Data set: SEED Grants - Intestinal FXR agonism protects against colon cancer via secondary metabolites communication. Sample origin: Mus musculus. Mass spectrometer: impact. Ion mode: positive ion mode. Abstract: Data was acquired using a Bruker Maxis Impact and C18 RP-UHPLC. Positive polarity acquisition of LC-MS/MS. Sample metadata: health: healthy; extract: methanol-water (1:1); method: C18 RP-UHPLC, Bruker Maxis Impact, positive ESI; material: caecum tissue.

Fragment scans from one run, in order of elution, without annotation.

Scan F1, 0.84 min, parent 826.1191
622.028|100
188.069|30
623.033|13
205.097|7
189.074|4
146.060|3

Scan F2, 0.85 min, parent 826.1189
622.029|100
188.070|33
623.031|14
205.096|8
189.074|4
146.060|3

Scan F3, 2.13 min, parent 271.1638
271.164|100
136.076|15
152.072|15
171.112|12
101.058|10
154.086|10
153.102|8
184.090|8
137.103|8
172.024|8
164.049|8
143.084|7
100.070|7
157.096|7
108.080|7
197.035|6
164.033|6
131.087|6

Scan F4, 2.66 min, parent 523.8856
136.060|100
164.055|69
348.067|14
173.125|12
486.243|10
487.290|6
169.092|6
486.745|6
137.067|5
187.110|5
218.149|4
212.105|4
456.724|4
195.078|4
145.070|4
380.151|3
349.078|3
457.229|3

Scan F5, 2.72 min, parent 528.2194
164.055|100
150.077|70
136.061|35
362.083|24
101.070|16
165.056|13
373.185|12
116.070|12
239.118|12
136.115|10
133.049|10
145.104|10
229.128|9
291.106|8
112.105|8
282.101|8
381.170|8
286.127|8

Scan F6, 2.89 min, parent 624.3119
622.028|100
540.006|13
477.989|5
558.017|5
393.970|3
475.994|3
455.986|3
413.977|3

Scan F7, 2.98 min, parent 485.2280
423.227|100
180.101|68
295.156|48
363.208|48
350.197|36
296.163|33
294.148|30
182.118|26
298.142|24
424.233|24
256.092|24
244.129|23
329.193|20
181.107|18
317.183|18
408.205|17
129.101|17
316.178|17

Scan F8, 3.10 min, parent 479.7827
187.068|100
300.154|100
185.162|96
159.079|92
229.120|86
110.072|69
333.217|62
114.060|58
134.087|52
246.179|49
237.076|48
228.134|47
129.104|46
388.144|45
258.031|44
465.244|44
184.069|43
151.079|42

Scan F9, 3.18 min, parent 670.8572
228.135|100
396.221|60
129.101|51
297.149|45
201.121|44
411.186|43
540.227|42
86.098|39
589.251|37
187.105|37
200.132|35
386.238|34
182.079|33
147.077|32
315.160|31
169.097|28
500.745|28
458.150|27

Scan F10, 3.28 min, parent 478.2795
114.053|100
478.282|44
187.143|32
110.062|14
173.100|14
390.114|13
178.125|13
265.092|12
237.113|12
432.265|11
222.112|11
157.132|11
180.108|11
355.167|10
98.062|10
298.134|10
308.173|10
227.125|10

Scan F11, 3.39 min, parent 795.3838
201.124|100
229.118|59
429.200|43
330.131|37
735.326|36
657.300|30
558.239|28
620.296|23
200.138|22
230.117|18
321.142|17
401.199|15
202.123|15
736.326|15
255.136|13
319.158|13
318.176|13
393.132|13

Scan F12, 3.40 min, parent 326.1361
164.071|100
136.074|85
243.110|77
147.066|67
146.060|55
261.122|41
256.124|36
303.135|32
241.096|24
148.075|24
165.072|19
140.073|18
137.076|17
118.065|16
198.092|16
149.074|15
242.110|13
212.106|13

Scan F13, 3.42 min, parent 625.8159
623.031|100
622.029|24
624.034|21
187.143|15
541.009|10
540.007|6
559.021|4
331.951|4
477.988|4
558.015|4
413.976|4
136.076|3
455.987|3
129.103|3
456.987|3
542.005|2
215.142|2
476.994|2

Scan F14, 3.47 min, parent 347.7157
110.071|100
251.148|82
223.154|69
178.135|63
344.174|37
302.162|29
233.140|27
252.154|25
224.161|24
111.075|13
93.043|12
242.147|11
206.135|10
277.163|10
287.093|10
152.110|9
110.142|9
247.076|9

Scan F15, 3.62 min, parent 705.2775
461.172|100
443.160|70
578.214|65
462.173|41
560.208|35
579.218|32
677.273|29
444.164|24
136.076|21
678.296|15
119.046|14
253.129|14
349.068|13
497.182|13
489.171|12
418.145|12
218.113|12
516.225|11

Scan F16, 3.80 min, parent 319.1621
148.074|100
194.079|60
166.084|55
134.058|35
149.077|21
176.068|18
106.060|8
135.067|8
132.079|7
167.087|6
259.143|6
124.074|5
124.037|5
130.066|5
216.098|4
178.085|4
107.072|4
283.147|3

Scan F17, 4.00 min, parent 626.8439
624.034|100
623.028|24
625.035|21
120.080|21
542.009|15
191.112|10
570.142|9
456.005|8
229.118|7
244.130|7
133.064|7
541.002|6
425.239|6
224.170|5
136.074|5
558.178|5
203.071|5
147.113|5

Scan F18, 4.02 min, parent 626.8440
624.035|100
120.079|18
623.033|15
542.013|14
201.125|13
625.041|13
541.004|8
240.133|8
219.116|7
456.987|7
625.314|6
191.117|6
175.115|6
215.139|5
234.108|5
129.104|5
592.810|5
289.935|5

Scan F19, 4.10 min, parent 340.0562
304.036|100
305.041|21
322.058|11
196.047|10
92.059|10
186.068|9
209.091|8
179.188|8
115.072|8
177.052|8
83.056|8
183.114|8
155.006|8
267.173|8
260.711|7
134.095|7
174.033|7
259.101|7

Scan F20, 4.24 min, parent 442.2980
442.295|100
353.245|40
371.258|16
185.101|8
335.235|8
372.262|8
440.314|7
119.087|7
120.080|7
250.175|6
211.154|6
131.084|6
311.199|6
327.172|6
178.124|6
126.087|5
260.170|5
281.146|5

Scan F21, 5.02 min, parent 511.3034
511.300|100
465.252|13
491.302|7
509.256|6
106.030|6
449.246|5
141.083|5
452.324|5
124.041|5
194.191|5
120.085|4
509.313|4
265.121|4
309.682|4
413.190|4
225.116|4
123.055|4
438.297|4

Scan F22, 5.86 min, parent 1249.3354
187.108|100
209.092|22
298.137|15
316.153|13
129.102|13
243.133|10
632.314|10
204.091|9
486.252|9
181.104|9
159.092|8
120.078|8
136.076|8
485.236|7
141.064|7
299.135|7
329.149|7
599.304|7

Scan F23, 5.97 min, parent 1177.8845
357.278|100
358.281|25
375.288|13
785.589|8
339.268|6
786.597|4
359.285|3
376.292|3
373.273|2

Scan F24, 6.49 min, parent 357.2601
357.260|100
114.054|10
309.378|6
104.113|5
117.071|5
328.084|5
175.122|5
345.132|4
310.308|4
248.911|4
222.942|4
90.053|4
105.067|4
317.187|4
175.003|4
161.128|4
214.124|4
293.818|4

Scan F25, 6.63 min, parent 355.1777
337.203|100
335.164|33
333.151|32
189.003|30
174.990|27
319.194|26
173.010|20
116.985|19
131.001|18
331.137|17
310.314|17
158.994|17
161.013|12
145.014|12
172.989|12
176.985|12
353.187|11
149.010|10

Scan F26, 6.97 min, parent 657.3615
207.006|100
317.063|41
243.028|39
281.040|35
98.984|32
173.021|32
225.016|30
109.026|24
171.006|15
183.006|14
155.010|11
127.039|11
245.043|8
263.039|8
299.049|7
145.046|6
208.009|6
172.009|6

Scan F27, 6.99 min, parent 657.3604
207.005|100
317.063|51
243.025|46
109.029|42
98.985|39
155.011|37
281.040|34
173.020|33
171.006|27
183.005|24
127.040|20
654.390|18
245.041|15
225.014|14
299.051|11
208.007|9
654.488|8
156.068|7

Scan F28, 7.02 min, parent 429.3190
429.320|100
115.037|20
149.094|11
324.324|10
145.098|8
273.786|7
97.104|7
123.048|7
246.928|7
410.302|7
201.131|6
187.151|6
411.311|6
252.085|6
168.086|6
132.105|5
161.099|5
174.147|5

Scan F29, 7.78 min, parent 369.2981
367.194|100
369.294|67
141.021|8
297.846|7
267.087|7
187.154|7
198.051|7
277.121|6
107.086|6
221.044|6
274.132|6
188.008|6
195.019|6
112.106|6
179.043|6
317.249|6
169.020|6
251.181|5

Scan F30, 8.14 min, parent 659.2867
659.286|100
147.123|10
351.221|10
230.046|8
639.308|8
352.233|7
140.034|7
335.271|6
227.076|5
173.091|5
323.187|5
275.203|5
156.079|4
131.952|4
580.760|4
163.140|4
290.799|4
109.097|4
